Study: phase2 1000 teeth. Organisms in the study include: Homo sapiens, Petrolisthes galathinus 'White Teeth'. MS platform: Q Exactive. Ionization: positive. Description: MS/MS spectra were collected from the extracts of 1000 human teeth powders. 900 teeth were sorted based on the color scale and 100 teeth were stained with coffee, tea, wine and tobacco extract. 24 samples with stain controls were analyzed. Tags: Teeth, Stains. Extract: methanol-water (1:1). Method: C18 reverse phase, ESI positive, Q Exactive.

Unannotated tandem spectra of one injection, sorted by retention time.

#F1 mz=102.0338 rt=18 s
Dominant: 79.018
Intermediate: 88.023
Minor: 85.065

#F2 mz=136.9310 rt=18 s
Dominant: 136.931 84.960 118.920
Intermediate: 88.953
Minor: 102.970 100.025 125.986 86.956 129.980 118.034 106.963

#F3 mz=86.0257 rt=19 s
Dominant: 79.018
Intermediate: 84.015 75.010

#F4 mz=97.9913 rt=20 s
Dominant: 79.018 88.023
Minor: 97.991 86.026

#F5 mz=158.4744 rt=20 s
Dominant: 84.960
Intermediate: 102.970 98.975 116.986 134.996
Minor: 146.966 120.981 154.941 125.986 143.997

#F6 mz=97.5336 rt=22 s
Dominant: 79.018 88.023
Minor: 86.026 82.053 95.031

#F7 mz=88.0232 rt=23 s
Dominant: 79.018 88.023
Minor: 77.013 81.014

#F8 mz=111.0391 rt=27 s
Dominant: 79.018 88.023
Minor: 83.060 96.068 94.029 106.004

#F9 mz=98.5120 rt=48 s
Dominant: 87.004
Intermediate: 90.948 77.999 96.009
Minor: 81.034 81.070

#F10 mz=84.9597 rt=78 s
Dominant: 84.960
Intermediate: 85.076
Minor: 85.040 85.028 85.059 85.047

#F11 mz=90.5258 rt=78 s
Dominant: 79.018 88.023

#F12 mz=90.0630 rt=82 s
Dominant: 79.018 88.023
Intermediate: 87.004 90.063

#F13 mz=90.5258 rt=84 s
Dominant: 79.018 88.023

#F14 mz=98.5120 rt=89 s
Dominant: 87.004
Intermediate: 90.948 96.009 77.999

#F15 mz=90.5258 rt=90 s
Dominant: 79.018 88.023

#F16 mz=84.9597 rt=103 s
Dominant: 84.960
Intermediate: 85.076
Minor: 85.040 85.029 85.059 85.048

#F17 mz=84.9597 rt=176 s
Dominant: 84.960
Intermediate: 85.040 85.076 85.065
Minor: 85.048 85.085 85.029

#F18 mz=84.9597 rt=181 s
Dominant: 84.960
Intermediate: 85.065 85.076 85.040
Minor: 85.028

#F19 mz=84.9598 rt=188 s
Dominant: 84.960
Minor: 82.079

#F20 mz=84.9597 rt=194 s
Dominant: 84.960
Intermediate: 85.040 85.076 85.065
Minor: 85.029 85.048

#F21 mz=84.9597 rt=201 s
Dominant: 84.960
Intermediate: 85.076 85.040
Minor: 85.065 85.029 85.047

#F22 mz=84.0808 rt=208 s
Dominant: 84.044 84.081

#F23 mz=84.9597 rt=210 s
Dominant: 84.960
Intermediate: 85.040 85.076 85.065
Minor: 85.029 85.080

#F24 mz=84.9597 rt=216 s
Dominant: 84.960
Intermediate: 85.076 85.040 85.065
Minor: 85.028 85.048 84.911

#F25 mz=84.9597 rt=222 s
Dominant: 84.960
Intermediate: 85.040 85.076 85.048 85.065 85.029

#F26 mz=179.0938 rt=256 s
Dominant: 151.063 134.060 179.094
Intermediate: 107.073 164.070 150.055
Minor: 134.096

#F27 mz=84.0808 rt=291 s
Dominant: 84.044 84.081
Intermediate: 84.056

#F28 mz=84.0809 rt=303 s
Dominant: 84.044 84.081

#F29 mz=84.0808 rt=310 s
Dominant: 84.044 84.081
Intermediate: 84.056

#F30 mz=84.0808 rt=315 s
Dominant: 84.044 84.081
